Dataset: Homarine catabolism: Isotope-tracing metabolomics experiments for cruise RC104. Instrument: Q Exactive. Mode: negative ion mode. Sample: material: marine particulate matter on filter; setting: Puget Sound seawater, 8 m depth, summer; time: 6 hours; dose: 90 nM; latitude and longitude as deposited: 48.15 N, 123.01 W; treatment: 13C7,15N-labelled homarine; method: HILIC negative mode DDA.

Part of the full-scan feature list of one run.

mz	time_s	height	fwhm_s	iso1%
212.018	352	3.4e4	17	-
61.036	353	4.4e4	21	-
212.133	356	3.4e4	25	-
180.839	356	3.1e4	7	-
157.086	356	1.6e4	15	-
131.070	356	1.4e4	12	-
169.876	357	1.6e4	11	-
171.102	357	1.6e4	32	-
236.124	357	1.3e4	25	-
130.040	360	8.8e4	5	-
134.035	360	8.1e4	5	-
136.050	360	7.9e4	5	-
131.035	360	7.2e4	5	-
121.051	360	6.5e4	5	-
118.040	360	6.4e4	5	-
157.051	360	6.1e4	7	-
133.051	360	5.9e4	5	-
171.067	360	5.9e4	8	-
163.061	360	5.4e4	7	-
147.067	360	5.4e4	5	-
159.067	360	5.2e4	12	-
186.078	360	5.1e4	12	-
91.039	360	4.1e4	21	-
96.055	360	4.1e4	13	-
177.077	360	3.9e4	8	-
146.071	360	3.7e4	8	-
144.056	360	3.0e4	13	-
149.046	360	2.8e4	8	-
162.077	360	2.5e4	15	-
198.078	360	2.5e4	19	-
90.008	360	2.4e4	25	-
61.990	360	2.2e4	15	-
188.086	361	1.5e4	20	-
163.075	361	1.3e4	24	-
61.017	362	4.4e4	8	-
212.237	362	1.4e4	21	-
355.187	364	2.0e4	57	-
180.066	364	1.5e4	21	-
95.984	364	1.4e4	27	-
297.153	364	1.3e4	24	-
